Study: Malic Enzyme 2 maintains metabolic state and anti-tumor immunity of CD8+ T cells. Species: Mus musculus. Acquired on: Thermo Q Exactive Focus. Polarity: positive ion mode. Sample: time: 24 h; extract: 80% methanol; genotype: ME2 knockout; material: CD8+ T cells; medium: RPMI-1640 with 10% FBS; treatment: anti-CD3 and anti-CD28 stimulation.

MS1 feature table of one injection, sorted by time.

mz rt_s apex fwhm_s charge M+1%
472.776 858 1.9e5 10 - -
516.698 858 1.8e5 8 - -
743.435 859 1.5e5 12 1 42
392.906 860 2.2e6 13 1 8
372.829 860 2.2e6 8 - -
137.944 860 2.1e6 10 - -
330.819 860 1.9e6 9 - -
220.901 860 1.7e6 10 - -
180.872 860 1.6e6 13 - -
318.879 860 1.5e6 9 - -
192.907 860 1.5e6 10 - -
252.919 860 1.4e6 19 - -
412.764 860 1.4e6 10 - -
292.882 860 1.3e6 9 - -
316.786 860 1.3e6 15 - -
274.852 860 1.3e6 10 - -
470.806 860 1.2e6 9 - -
276.832 860 1.1e6 15 - -
430.871 860 1.1e6 8 - -
528.848 860 8.7e5 6 - -
376.788 860 8.3e5 13 - -
374.827 860 8.2e5 9 - -
334.865 860 7.9e5 17 - -
220.941 860 7.5e5 16 - -
212.043 860 7.5e5 6 - -
428.796 860 7.3e5 9 - -
432.842 860 7.1e5 13 - -
136.943 860 6.8e5 13 - -
568.784 860 6.4e5 8 - -
140.936 860 6.4e5 12 - -
472.786 860 6.2e5 8 - -
136.937 860 5.9e5 10 - -
374.809 860 5.9e5 9 - -
238.913 860 5.7e5 10 - -
454.832 860 5.7e5 8 - -
356.855 860 5.4e5 13 - -
414.762 860 5.2e5 10 - -
124.923 860 4.9e5 12 - -
472.804 860 4.8e5 9 - -
432.869 860 4.7e5 6 - -
112.896 860 4.7e5 17 - -
510.741 860 4.4e5 9 - -
276.850 860 4.3e5 9 - -
414.744 860 4.1e5 16 - -
276.868 860 4.0e5 8 - -
320.877 860 3.9e5 9 - -
194.905 860 3.8e5 8 - -
570.765 860 3.6e5 5 - -
576.701 860 3.6e5 16 - -
352.894 860 3.5e5 13 - -
196.943 860 3.4e5 12 - -
295.933 860 3.3e5 19 - -
512.874 860 3.3e5 8 - -
276.908 860 3.2e5 9 - -
376.298 860 3.2e5 9 - -
486.838 860 3.1e5 6 - -
626.826 860 3.1e5 5 - -
630.784 860 3.0e5 5 - -
474.783 860 2.9e5 6 - -
550.677 860 2.9e5 9 - -
136.962 860 2.9e5 9 - -
280.950 860 2.7e5 14 - -
430.794 860 2.7e5 9 - -
368.220 860 2.7e5 9 - -
416.895 860 2.7e5 5 - -
570.782 860 2.6e5 6 - -
608.719 860 2.6e5 6 - -
514.700 860 2.6e5 13 - -
212.852 860 2.6e5 15 - -
304.863 860 2.6e5 16 - -
638.701 860 2.5e5 16 - -
468.731 860 2.5e5 9 - -
358.814 860 2.4e5 8 - -
672.699 860 2.4e5 8 - -
674.678 860 2.2e5 5 - -
670.719 860 2.1e5 5 - -
512.740 860 2.0e5 10 - -
376.807 860 2.0e5 8 - -
552.810 860 2.0e5 8 - -
254.917 860 2.0e5 20 - -
478.742 860 1.9e5 16 - -
550.734 860 1.9e5 8 - -
236.941 860 1.6e5 19 - -
248.933 860 1.6e5 5 - -
634.743 860 1.6e5 6 - -
534.703 860 1.5e5 6 - -
195.881 860 1.5e5 10 - -
574.721 860 1.4e5 9 - -
148.060 860 1.3e5 13 - -
238.886 860 1.3e5 8 - -
610.717 860 1.2e5 5 - -
351.899 860 1.2e5 5 - -
605.019 861 2.4e6 6 1 19
642.975 861 1.7e6 6 - -
232.842 861 1.6e6 13 - -
370.754 861 1.5e6 13 - -
350.896 861 1.4e6 16 - -
274.910 861 1.2e6 15 - -
196.952 861 1.1e6 23 - -
680.930 861 9.4e5 6 - -
